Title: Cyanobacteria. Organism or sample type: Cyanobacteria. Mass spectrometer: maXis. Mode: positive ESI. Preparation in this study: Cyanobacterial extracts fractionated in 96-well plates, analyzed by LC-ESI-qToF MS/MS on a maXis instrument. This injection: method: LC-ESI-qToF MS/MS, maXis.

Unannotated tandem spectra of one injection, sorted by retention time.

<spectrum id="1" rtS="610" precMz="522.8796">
<mass_to_charge>371.355 184.983 179.223 337.106 210.236 519.608 432.254 486.491 441.516 454.540 389.046 520.576 253.195 283.318 311.345 265.056 440.526 520.793</mass_to_charge>
<intensity>10000 9218 8282 7971 7811 7811 7345 7189 6874 6874 6718 6718 6563 6563 6563 6247 6092 6092</intensity>
</spectrum>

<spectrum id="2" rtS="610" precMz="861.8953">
<mass_to_charge>859.979 475.427 227.069 244.290 290.881 505.212 159.040 413.468 547.447 476.430 409.441 247.264 229.065 454.099 191.224 201.064 203.163 228.069</mass_to_charge>
<intensity>10000 7947 5549 5070 4590 4250 4111 3973 3906 3631 3564 3494 3426 3426 3357 3289 3221 3221</intensity>
</spectrum>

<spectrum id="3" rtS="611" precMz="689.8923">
<mass_to_charge>687.789 687.741 455.542 91.021 483.572 563.623 373.079 209.181 278.256 271.109 491.115 227.067 246.261 572.140 623.782 625.748 674.783 686.783</mass_to_charge>
<intensity>10000 9851 8548 7679 7244 6958 6667 6524 6524 6375 6375 6232 6232 6232 6232 6232 6086 6086</intensity>
</spectrum>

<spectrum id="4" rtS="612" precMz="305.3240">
<mass_to_charge>305.327 113.121 303.279 137.826 274.842 218.198 235.296 201.148 239.038 300.063 303.350 139.924 221.053 123.989</mass_to_charge>
<intensity>10000 704 651 608 491 459 459 448 448 427 427 395 395 374</intensity>
</spectrum>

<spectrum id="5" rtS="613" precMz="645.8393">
<mass_to_charge>642.872 642.837 443.087 177.220 519.668 355.094 625.837 253.005 363.133 602.721 217.215 581.585 642.769 390.350 580.108 612.837 615.742 350.858</mass_to_charge>
<intensity>10000 8571 7255 5936 5714 5384 5274 5165 5165 5165 5056 5056 5056 4944 4944 4726 4726 4616</intensity>
</spectrum>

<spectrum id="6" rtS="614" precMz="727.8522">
<mass_to_charge>227.061 321.022 725.809 184.201 687.294 272.231 643.508 159.042 698.861 724.737 490.573 111.133 253.008 657.440 173.205 657.802 309.287 535.533</mass_to_charge>
<intensity>10000 7722 7592 7213 7086 6706 6580 6453 6453 6453 6327 6200 6200 5947 5821 5821 5568 5568</intensity>
</spectrum>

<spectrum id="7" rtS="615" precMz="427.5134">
<mass_to_charge>227.056 424.677 295.091 361.369 257.190 212.159 143.041 424.970 191.178 291.067 425.686 381.358 363.100 285.354 135.066 159.036 146.077 383.405</mass_to_charge>
<intensity>10000 6618 2320 2243 2167 2091 2015 2015 1977 1977 1977 1863 1825 1787 1750 1750 1673 1673</intensity>
</spectrum>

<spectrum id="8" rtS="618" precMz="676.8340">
<mass_to_charge>151.148 674.631 227.004 271.051 439.450 473.032 375.332 152.153 590.581 545.498 160.012 272.158 200.193 393.354 589.581 106.984 674.520 107.115</mass_to_charge>
<intensity>10000 4356 4163 3829 3782 3782 3685 3446 3399 3160 3111 3062 2967 2967 2921 2823 2633 2584</intensity>
</spectrum>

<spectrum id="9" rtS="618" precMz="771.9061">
<mass_to_charge>227.008 567.033 363.017 635.032 499.024 431.019 301.240 130.020 373.394 163.042 634.596 310.945 568.032 533.481 491.390 704.679 769.680 489.376</mass_to_charge>
<intensity>10000 4329 4107 3571 3213 3168 3078 2768 2633 2543 2410 2365 2365 2231 2187 2187 2187 2142</intensity>
</spectrum>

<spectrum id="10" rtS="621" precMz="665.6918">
<mass_to_charge>587.527 559.487 560.483 579.525 580.525 588.527 665.695 663.725 647.569 648.575 159.024 363.063 179.135 393.084 589.532 663.659 561.489 587.477</mass_to_charge>
<intensity>10000 9524 8804 8387 7845 7006 6590 6467 6110 6110 5691 4792 4732 4551 4551 4194 4071 3893</intensity>
</spectrum>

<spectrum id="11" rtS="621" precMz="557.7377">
<mass_to_charge>337.055 534.451 289.043 554.968 555.075 554.586 476.412 229.050 340.057 524.547 295.343 108.121 389.327 467.546 540.563 515.567 297.868 403.286</mass_to_charge>
<intensity>10000 9545 9091 8939 8333 7879 7576 7273 7121 7121 6970 6818 6667 6667 6667 6515 6364 6364</intensity>
</spectrum>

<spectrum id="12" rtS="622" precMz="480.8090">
<mass_to_charge>441.469 273.270 478.505 388.993 478.538 227.053 287.148 213.248 361.290 155.848 280.204 343.268 417.482 442.254 227.207 294.246 469.920 357.296</mass_to_charge>
<intensity>10000 8274 6207 5748 5630 5515 5400 5285 5285 4941 4941 4826 4826 4711 4596 4596 4596 4481</intensity>
</spectrum>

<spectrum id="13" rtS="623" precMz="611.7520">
<mass_to_charge>610.179 609.663 541.100 609.594 378.445 240.269 272.300 279.300 363.063 570.573 132.042 577.610 574.062 185.207 577.557 247.234 405.065 577.099</mass_to_charge>
<intensity>10000 8815 7096 6559 5807 5485 5378 5267 5267 5052 4837 4837 4730 4622 4515 4407 4407 4407</intensity>
</spectrum>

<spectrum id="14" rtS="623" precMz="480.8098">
<mass_to_charge>442.407 119.112 227.181 343.221 478.665 437.067 342.352 345.977 441.403 477.934 223.191 397.391 391.420 423.308</mass_to_charge>
<intensity>10000 5426 5322 5213 4789 4470 4257 4044 3937 3937 3830 3830 3724 3087</intensity>
</spectrum>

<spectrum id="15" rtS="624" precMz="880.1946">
<mass_to_charge>451.465 452.470 469.487 227.006 471.224 455.404 272.050 473.213 474.216 453.476 270.019 456.402 192.200 467.190 525.469 577.441 437.291 858.250</mass_to_charge>
<intensity>10000 3323 2581 2358 2117 1428 1411 1239 1067 1050 964 930 895 895 895 895 878 878</intensity>
</spectrum>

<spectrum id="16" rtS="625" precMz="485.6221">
<mass_to_charge>319.297 411.426 353.063 441.518 442.504 421.207 482.786 266.103 482.819 342.425 187.187 259.212 458.438 269.284 285.136 399.164 320.288 443.512</mass_to_charge>
<intensity>10000 9105 8953 8209 8058 7163 7163 6866 6866 6570 6267 5823 5672 5523 5523 5523 5224 5224</intensity>
</spectrum>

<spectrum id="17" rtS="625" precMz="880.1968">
<mass_to_charge>474.334 473.332 471.343 227.068 472.343 377.125 242.271 402.151 312.153 335.081 456.497 482.801 815.305 815.384 248.223 271.110 836.838 337.336</mass_to_charge>
<intensity>10000 8544 7188 6665 6251 5937 5833 5833 5523 5314 5209 5105 5105 5105 5000 4895 4895 4793</intensity>
</spectrum>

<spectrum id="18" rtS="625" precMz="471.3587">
<mass_to_charge>172.202 469.517 181.219 468.548 337.322 129.017 389.467 227.062 435.432 198.065 396.362 135.069 389.062 425.150 116.111 249.271 469.747 288.178</mass_to_charge>
<intensity>10000 6742 3151 2983 2928 2873 2818 2708 2652 2597 2487 2377 2377 2377 2322 2322 2322 2266</intensity>
</spectrum>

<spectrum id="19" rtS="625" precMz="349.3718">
<mass_to_charge>347.352 291.326 347.396 164.996 146.025 179.197</mass_to_charge>
<intensity>10000 7961 7961 7759 7348 7146</intensity>
</spectrum>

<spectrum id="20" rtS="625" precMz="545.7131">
<mass_to_charge>509.561 481.498 135.065 480.499 419.495 352.320 320.313 177.196 489.584 227.066 542.604 405.330 319.302 272.114 510.590 139.180 222.253 273.270</mass_to_charge>
<intensity>10000 6669 5668 5086 5000 4750 4167 4085 3917 3835 3835 3667 3585 3501 3417 3335 3335 3335</intensity>
</spectrum>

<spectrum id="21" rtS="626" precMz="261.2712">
<mass_to_charge>259.269 259.235 163.019</mass_to_charge>
<intensity>10000 9750 8980</intensity>
</spectrum>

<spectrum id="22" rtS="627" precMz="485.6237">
<mass_to_charge>482.492 442.503 483.479 217.018 441.487 214.205 319.288 275.246 208.156 254.259 165.081 350.318 209.159 329.266 244.052 417.170 431.459 429.497</mass_to_charge>
<intensity>10000 8303 7733 7545 6603 5094 5094 5000 4906 4527 4433 4339 4245 4152 4054 4054 4054 3773</intensity>
</spectrum>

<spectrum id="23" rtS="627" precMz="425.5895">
<mass_to_charge>207.218 143.149 161.203 227.286 247.280 121.154 135.180 159.158 189.211 125.111 199.233 385.413 143.001 253.308 423.448 267.328 348.414 145.165</mass_to_charge>
<intensity>10000 8420 8246 8246 7894 7720 7720 7720 7720 7541 7014 7014 6841 6841 6841 6488 6314 6140</intensity>
</spectrum>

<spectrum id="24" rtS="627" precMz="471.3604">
<mass_to_charge>172.194 201.043 116.104 427.476 266.080 355.998 469.561 271.096 405.318 469.498 231.206 173.195 441.465 130.042 208.167 425.515 329.410 192.149</mass_to_charge>
<intensity>10000 6874 6329 6329 5861 5784 4375 4141 4141 4141 3985 3674 3594 3203 3203 3203 3126 3046</intensity>
</spectrum>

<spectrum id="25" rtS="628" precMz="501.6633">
<mass_to_charge>226.999 363.002 229.005 499.358 158.995 243.206 499.475 459.314 230.050 353.342 301.242 333.182 463.318 249.163 230.977 373.184 294.995 464.376</mass_to_charge>
<intensity>10000 3626 1872 1659 1517 1421 1421 1351 1209 1209 1184 1137 1114 1090 1066 1066 1043 1043</intensity>
</spectrum>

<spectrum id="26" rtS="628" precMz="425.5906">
<mass_to_charge>357.313 359.271 184.933 303.131 423.443 284.294 301.180 357.249 411.451 423.317 423.402 203.132 233.278 380.456 159.149 173.167 251.035 284.206</mass_to_charge>
<intensity>10000 9091 8728 8728 8364 8183 8183 8001 8001 7456 7456 7274 7274 7274 7092 7092 7092 7092</intensity>
</spectrum>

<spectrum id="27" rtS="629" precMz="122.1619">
<mass_to_charge>107.073 106.064 120.081 108.146 101.904 105.954 117.967 108.072</mass_to_charge>
<intensity>10000 8783 2074 1952 1708 1667 1423 1342</intensity>
</spectrum>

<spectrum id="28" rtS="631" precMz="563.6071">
<mass_to_charge>561.396 226.951 535.306 158.966 362.925 430.911 435.249 535.275 448.220 507.283 358.160 447.213 433.201 469.774 561.324 134.998 461.240 488.239</mass_to_charge>
<intensity>10000 9264 6542 6174 5437 5023 4977 4609 3915 3179 2857 2811 2765 2673 2673 2535 2535 2442</intensity>
</spectrum>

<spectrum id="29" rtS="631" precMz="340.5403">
<mass_to_charge>134.998 172.161 270.315 338.270 170.100 316.191 323.678 326.175 137.077 226.946 109.027</mass_to_charge>
<intensity>10000 8600 8600 8600 7544 7544 7017 7017 6665 6317 6139</intensity>
</spectrum>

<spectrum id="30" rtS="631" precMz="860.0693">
<mass_to_charge>441.298 442.302 226.952 362.926 158.966 473.309 388.859 443.306 719.847 116.982 433.269 459.286 430.921 279.209 310.921 456.833 474.326 522.698</mass_to_charge>
<intensity>10000 2722 1918 1732 1411 1250 903 903 755 693 668 668 656 643 631 631 631 594</intensity>
</spectrum>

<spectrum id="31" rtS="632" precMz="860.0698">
<mass_to_charge>441.297 442.302 441.246 857.568 315.158 226.949 408.232 733.487 704.796 792.821 316.949 243.953 318.165 422.393 442.671 502.421 794.592 153.056</mass_to_charge>
<intensity>10000 2494 648 533 476 459 443 427 418 418 402 385 385 385 385 378 378 369</intensity>
</spectrum>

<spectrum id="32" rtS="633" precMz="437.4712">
<mass_to_charge>135.007 156.982 301.168 243.941 435.343 153.051 435.192 218.918 302.213 199.775 305.160 252.871 369.109 315.159 371.157 176.958 270.315 291.091</mass_to_charge>
<intensity>10000 10000 9616 9425 9425 9233 9233 9041 8461 8269 8269 8078 7886 7694 7694 7306 7306 7306</intensity>
</spectrum>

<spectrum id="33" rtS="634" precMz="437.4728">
<mass_to_charge>315.185 301.205 320.892 247.127 435.266 303.947 162.115 261.276 184.897 371.199 434.406 195.142 421.410 376.382 394.264</mass_to_charge>
<intensity>10000 7356 6696 4215 3885 3720 3555 3555 3471 3306 3058 2977 2977 2893 2893</intensity>
</spectrum>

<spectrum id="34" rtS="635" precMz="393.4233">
<mass_to_charge>217.008 306.117 333.290 363.310 333.388 244.019 255.309 213.228 353.269 393.425 196.146 270.121 227.027 133.028 133.133 167.090 341.278 391.433</mass_to_charge>
<intensity>10000 9659 9659 9659 9143 8968 8619 7933 7933 7933 7762 7762 7587 7242 6726 6726 6726 6726</intensity>
</spectrum>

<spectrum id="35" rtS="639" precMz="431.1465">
<mass_to_charge>226.951 429.314 158.963 227.959 415.256 311.289 150.029 137.138 362.925 312.293 184.887 175.116 259.138 397.248 162.068 206.975 231.059 173.904</mass_to_charge>
<intensity>10000 2888 1458 1444 1158 1131 927 790 790 763 750 695 695 681 654 654 654 640</intensity>
</spectrum>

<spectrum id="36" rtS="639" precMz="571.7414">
<mass_to_charge>569.312 363.166 108.078 498.220 226.952 269.246 565.400 210.118 372.176 485.333 296.938 513.140 368.956 541.189 227.198 501.387 507.123 301.218</mass_to_charge>
<intensity>10000 4486 4407 4252 4173 4094 3856 3777 3701 3701 3622 3622 3543 3464 3385 3385 3385 3306</intensity>
</spectrum>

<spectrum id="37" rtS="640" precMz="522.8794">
<mass_to_charge>442.306 520.577 441.298 520.399 270.308 455.275 320.862 521.253 519.832 283.262 414.762 457.266 109.110 252.878 191.065 519.872 226.955 150.127</mass_to_charge>
<intensity>10000 7338 5910 5000 4936 4872 4545 4417 3898 3312 3248 3184 3118 3118 3053 3053 2988 2923</intensity>
</spectrum>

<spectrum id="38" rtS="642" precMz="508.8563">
<mass_to_charge>441.296 507.320 442.306 226.948 242.291 492.535 443.302 442.859 505.467 439.156 506.342 283.182 256.267 507.222 280.863 116.061 209.050 440.150</mass_to_charge>
<intensity>10000 2943 2474 1928 1902 1588 1537 1433 1381 1276 1276 1250 1224 1224 1198 1146 1146 1146</intensity>
</spectrum>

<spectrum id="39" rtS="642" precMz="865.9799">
<mass_to_charge>618.387 270.106 442.299 443.312 620.382 271.116 566.377 619.387 621.395 226.949 567.384 372.181 473.098 581.401 441.288 619.446 728.785 644.406</mass_to_charge>
<intensity>10000 8003 5723 4565 4247 3640 3352 3294 3178 3006 2196 2080 2080 1907 1820 1791 1762 1618</intensity>
</spectrum>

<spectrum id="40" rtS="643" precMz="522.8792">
<mass_to_charge>520.575 457.358 442.298 270.319 519.557 247.127 441.290 443.297 455.315 483.350 167.106 241.273 320.866 184.898 338.091 415.272 457.263 121.067</mass_to_charge>
<intensity>10000 8712 7882 6896 6819 6288 6288 4775 4469 4317 4166 4092 4092 4015 4015 4015 3941 3789</intensity>
</spectrum>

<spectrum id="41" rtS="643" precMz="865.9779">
<mass_to_charge>618.386 270.107 620.382 566.376 619.391 441.294 372.176 443.300 644.410 158.964 226.952 244.091 471.107 834.477 248.085 575.287 501.329 430.917</mass_to_charge>
<intensity>10000 5717 5486 3542 2410 2338 2085 1708 1582 1528 1457 1457 1366 1294 1205 1169 1151 1079</intensity>
</spectrum>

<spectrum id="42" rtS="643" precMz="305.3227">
<mass_to_charge>303.101 238.909 133.100 303.194 212.246 217.111 230.101 274.152</mass_to_charge>
<intensity>10000 8333 7883 7428 6368 5913 5610 5459</intensity>
</spectrum>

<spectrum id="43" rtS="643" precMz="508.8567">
<mass_to_charge>441.296 507.324 442.301 371.164 471.101 444.157 279.194 506.324 505.409 222.019 260.148 297.342 421.233 440.801 170.092 214.126 256.309 442.218</mass_to_charge>
<intensity>10000 8234 4483 3964 3835 2542 2500 2371 2327 2284 2198 2111 2069 1940 1853 1853 1853 1853</intensity>
</spectrum>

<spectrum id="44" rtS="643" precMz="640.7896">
<mass_to_charge>283.262 158.967 226.954 638.460 637.973 436.356 520.095 637.374 243.946 471.109 602.500 439.236 228.030 265.959 418.225 638.682 331.141 637.453</mass_to_charge>
<intensity>10000 4701 4464 4405 3510 3451 3273 3214 3155 3095 2915 2856 2796 2737 2737 2737 2678 2678</intensity>
</spectrum>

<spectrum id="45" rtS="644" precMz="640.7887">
<mass_to_charge>283.267 226.948 302.171 387.260 301.174 284.267 432.937 574.319 265.968 507.330 253.178 638.731 185.136 273.208 420.788 362.920 573.366 606.891</mass_to_charge>
<intensity>10000 9022 8305 6786 6252 6160 5714 5538 5447 5359 5091 5000 4912 4912 4821 4553 4465 4465</intensity>
</spectrum>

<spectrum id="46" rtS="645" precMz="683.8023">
<mass_to_charge>226.949 681.364 267.118 680.933 452.298 309.236 321.188 546.366 301.121 480.891 409.841 491.216 158.962 366.731 317.215 373.168 648.477 665.417</mass_to_charge>
<intensity>10000 9327 8783 7974 7566 7436 7301 7301 7165 7029 6893 6893 6621 6355 6220 6220 6084 6084</intensity>
</spectrum>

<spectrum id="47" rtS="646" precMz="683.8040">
<mass_to_charge>452.463 674.508 190.114 429.299 441.398 464.880 297.343 308.272 415.372 641.684 206.141 257.190 208.152 293.290 545.544 263.187 266.273 452.023</mass_to_charge>
<intensity>10000 9501 8496 8496 8496 7997 7832 7832 7832 7832 7667 7667 7497 7497 7497 7333 7333 7333</intensity>
</spectrum>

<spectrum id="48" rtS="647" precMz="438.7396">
<mass_to_charge>371.251 303.058 401.364 416.350 302.040 166.111 301.045 315.230 369.297 125.127 177.025 242.985 146.131 150.060 355.214 375.290 165.166 158.993</mass_to_charge>
<intensity>10000 4953 4953 4770 4680 4496 4496 4496 4496 4403 4313 4036 3946 3946 3946 3946 3853 3762</intensity>
</spectrum>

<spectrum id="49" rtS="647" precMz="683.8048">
<mass_to_charge>680.811 265.163 227.008 503.988 441.407 269.266 547.279 320.948 315.309 431.041 619.674 591.468 380.003 538.471 270.020 158.998 266.017 361.315</mass_to_charge>
<intensity>10000 8683 7145 6923 6594 6265 6043 5825 5603 5385 5274 5163 5055 5055 4945 4834 4834 4834</intensity>
</spectrum>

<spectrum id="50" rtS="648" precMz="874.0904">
<mass_to_charge>441.403 455.427 227.005 456.423 442.405 457.380 443.410 363.017 458.388 536.363 567.031 870.799 385.269 431.023 280.268 289.256 604.439 242.981</mass_to_charge>
<intensity>10000 5903 5498 3354 3184 2612 1741 1720 1444 1444 1316 1252 1210 1146 1104 1083 1083 1019</intensity>
</spectrum>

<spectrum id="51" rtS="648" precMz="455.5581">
<mass_to_charge>453.400 244.007 453.316 107.996 189.062 321.174 181.166 238.211 421.172 184.942 217.152 258.097 413.362 291.151 339.375 389.268 208.264 317.979</mass_to_charge>
<intensity>10000 6882 6346 5269 5269 4947 4840 4624 4624 4518 4302 4302 4302 4195 4086 4086 3979 3873</intensity>
</spectrum>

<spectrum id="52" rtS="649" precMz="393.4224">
<mass_to_charge>149.172 319.294 368.770 159.001 325.284 198.232 285.327 362.288 391.291</mass_to_charge>
<intensity>10000 7185 6873 6717 6717 6250 6090 5935 5156</intensity>
</spectrum>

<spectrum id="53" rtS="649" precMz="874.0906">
<mass_to_charge>441.405 455.426 442.409 227.007 456.428 315.236 363.015 742.061 443.402 457.380 329.247 595.395 230.046 449.447 329.818 499.048 145.826 520.698</mass_to_charge>
<intensity>10000 8696 3557 3042 2595 2166 1460 1392 1357 1340 1272 1220 1151 962 945 894 876 876</intensity>
</spectrum>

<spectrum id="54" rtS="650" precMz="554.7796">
<mass_to_charge>551.616 552.624 217.023 297.321 552.876 337.311 509.656 511.674 227.242 300.314 136.173 272.193 285.241 290.051 326.357 481.480 299.063 259.238</mass_to_charge>
<intensity>10000 6960 4492 4429 3797 3606 3418 3354 3228 3228 3100 3038 3038 2974 2974 2974 2911 2847</intensity>
</spectrum>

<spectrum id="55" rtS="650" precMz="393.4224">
<mass_to_charge>329.405 215.241 391.415 342.248 123.149 391.386 244.056 172.197 210.177 127.024 391.456</mass_to_charge>
<intensity>10000 8588 7647 7294 6000 5529 4941 4588 4471 4118 3647</intensity>
</spectrum>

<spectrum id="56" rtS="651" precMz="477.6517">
<mass_to_charge>475.325 475.660 271.101 441.503 186.982 171.140 135.069 475.473 289.319 293.302 307.324 400.409 407.383 422.134 169.200 244.057</mass_to_charge>
<intensity>10000 5952 5371 4875 4214 3884 3635 3635 3306 3306 3057 3057 3057 2976 2893 2893</intensity>
</spectrum>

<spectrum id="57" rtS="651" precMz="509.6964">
<mass_to_charge>441.425 507.478 235.278 477.539 478.524 217.257 442.432 471.250 179.194 466.935 135.118 171.106 207.233 149.177 109.129 139.182 161.179 193.208</mass_to_charge>
<intensity>10000 9294 5634 4419 4062 3198 2995 2995 2793 2793 2690 2640 2538 2488 2438 2438 2438 2438</intensity>
</spectrum>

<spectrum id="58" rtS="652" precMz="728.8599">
<mass_to_charge>227.014 217.170 726.649 685.639 220.196 592.989 108.115 192.170 371.326 424.216 252.952 653.622 215.223 308.232 218.168 256.186 320.954 216.996</mass_to_charge>
<intensity>10000 8396 4012 3704 3333 3333 3210 3210 3147 3147 3086 3024 2963 2963 2902 2839 2839 2778</intensity>
</spectrum>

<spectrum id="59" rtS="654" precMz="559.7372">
<mass_to_charge>293.216 557.575 178.111 441.408 158.098 147.112 227.255 544.532 355.067 403.351 313.382 381.004 421.481 495.435 243.996 434.409 119.119 557.642</mass_to_charge>
<intensity>10000 9650 7929 6893 6320 6204 5514 5514 5284 5284 5055 4942 4825 4825 4712 4712 4595 4595</intensity>
</spectrum>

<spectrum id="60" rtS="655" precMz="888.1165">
<mass_to_charge>455.426 456.430 457.431 227.009 457.387 466.654 243.999 135.036 883.996 289.251 269.023 159.004 171.068 366.023 470.463 355.224 809.968 391.346</mass_to_charge>
<intensity>10000 3289 1362 1194 1002 890 878 698 698 687 653 630 620 608 563 552 540 529</intensity>
</spectrum>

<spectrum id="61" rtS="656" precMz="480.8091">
<mass_to_charge>441.405 442.409 226.998 159.009 243.999 192.075 141.166 201.105 355.327 411.215 478.469 182.053 317.203 375.306 444.404 433.450 439.256 463.227</mass_to_charge>
<intensity>10000 2600 1510 1185 1090 1013 937 937 898 898 880 784 784 765 765 746 726 726</intensity>
</spectrum>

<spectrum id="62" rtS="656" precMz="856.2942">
<mass_to_charge>441.405 442.405 228.010 363.020 227.007 448.019 385.278 853.797 216.988 584.028 652.029 431.026 242.985 456.425 457.413 206.128 259.199 443.402</mass_to_charge>
<intensity>10000 2290 907 896 862 793 748 646 635 623 623 612 590 590 590 578 578 578</intensity>
</spectrum>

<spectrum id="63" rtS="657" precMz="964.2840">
<mass_to_charge>531.701 532.703 533.702 455.510 227.062 363.110 457.531 455.540 456.527 269.088 962.154 535.692 532.151 345.162 386.856 922.003 158.096 401.397</mass_to_charge>
<intensity>10000 5503 1251 968 942 703 497 484 406 400 368 361 355 349 335 323 303 303</intensity>
</spectrum>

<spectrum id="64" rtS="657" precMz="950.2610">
<mass_to_charge>531.700 532.703 227.059 438.718 439.721 522.850 441.515 455.529 543.669 533.709 515.654 902.338 948.031 544.683 948.089 543.216 521.677 517.680</mass_to_charge>
<intensity>10000 3994 3098 3098 1841 1227 1077 986 754 714 684 644 634 624 614 573 563 553</intensity>
</spectrum>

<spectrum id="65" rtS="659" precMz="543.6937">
<mass_to_charge>315.345 541.706 193.232 541.665 540.647 413.494 507.564 201.050 213.104 405.204 206.221 459.163 541.115 215.251 478.197 273.315 325.216 410.956</mass_to_charge>
<intensity>10000 5234 3237 3060 3000 2941 2823 2764 2764 2764 2705 2705 2646 2587 2587 2528 2470 2470</intensity>
</spectrum>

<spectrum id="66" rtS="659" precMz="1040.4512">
<mass_to_charge>531.698 532.702 227.062 533.705 771.234 535.091 543.657 431.124 564.772 335.397 528.698 572.640 276.330 611.745 535.137 611.886 703.191 508.546</mass_to_charge>
<intensity>10000 2837 1898 1261 548 418 398 384 384 377 377 370 363 356 349 343 343 322</intensity>
</spectrum>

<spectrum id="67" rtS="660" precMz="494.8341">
<mass_to_charge>455.537 227.060 295.081 492.785 456.539 159.041 491.770 492.515 120.153 257.080 492.552 344.392 493.032 424.794 427.487 455.358 363.108 492.485</mass_to_charge>
<intensity>10000 5656 2400 2164 1674 1216 1200 1138 900 900 885 821 821 806 806 806 758 758</intensity>
</spectrum>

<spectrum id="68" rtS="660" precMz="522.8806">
<mass_to_charge>455.535 509.702 520.828 456.534 519.453 486.548 223.232 457.527 133.165 280.336 123.138 135.163 520.616 295.253 319.094 321.016 519.528 442.542</mass_to_charge>
<intensity>10000 6109 4117 3188 3141 2921 2567 2168 2124 2124 2035 2035 2035 1992 1992 1992 1992 1859</intensity>
</spectrum>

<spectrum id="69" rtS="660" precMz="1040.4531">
<mass_to_charge>531.698 532.704 363.101 227.061 533.704 907.263 806.872 543.651 532.780 611.491 531.643 610.109 264.212 481.378 905.767 562.768 970.115 1001.522</mass_to_charge>
<intensity>10000 3923 1028 809 741 741 582 499 453 431 401 401 378 370 370 363 363 363</intensity>
</spectrum>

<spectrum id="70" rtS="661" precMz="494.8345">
<mass_to_charge>455.534 227.063 456.537 491.782 455.358 492.549 363.108 457.537 359.318 425.353 166.168 123.158 185.053 240.995 359.428 159.044 227.099 295.086</mass_to_charge>
<intensity>10000 3621 2082 1946 1901 1653 1539 1358 1313 1290 1154 1132 1109 1109 1086 882 882 882</intensity>
</spectrum>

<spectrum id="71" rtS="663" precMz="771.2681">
<mass_to_charge>227.041 431.080 567.128 159.026 499.106 363.069 635.127 768.705 535.475 122.162 184.977 724.895 135.064 185.091 464.071 505.571 343.371 247.227</mass_to_charge>
<intensity>10000 4966 4697 3860 3860 2583 2281 2114 1980 1846 1846 1744 1711 1711 1711 1677 1644 1611</intensity>
</spectrum>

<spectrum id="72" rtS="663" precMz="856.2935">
<mass_to_charge>441.476 227.042 438.680 159.027 439.692 295.060 442.480 853.948 697.742 427.457 853.876 543.471 329.342 451.253 274.255 307.026 356.272 209.231</mass_to_charge>
<intensity>10000 4810 3430 1979 1797 1561 1525 1416 1252 1234 1107 1089 1035 1016 925 908 908 889</intensity>
</spectrum>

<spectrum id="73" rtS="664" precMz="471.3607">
<mass_to_charge>172.171 469.538 266.049 469.449 469.481 286.125 268.118 267.053 316.228 135.053 270.047 291.842 113.093 468.458 173.209 201.015 281.196 268.144</mass_to_charge>
<intensity>10000 3986 3159 3066 2851 2606 2300 1901 1748 1594 1533 1533 1502 1502 1472 1472 1472 1411</intensity>
</spectrum>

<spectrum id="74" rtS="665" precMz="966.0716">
<mass_to_charge>531.613 532.613 687.477 688.484 628.428 455.464 686.469 227.027 533.620 547.607 687.710 607.465 292.219 353.162 228.020 627.442 762.093 743.157</mass_to_charge>
<intensity>10000 3965 3647 3108 2905 2140 1711 1689 1577 1418 1373 1194 1171 1149 1126 1104 1104 1081</intensity>
</spectrum>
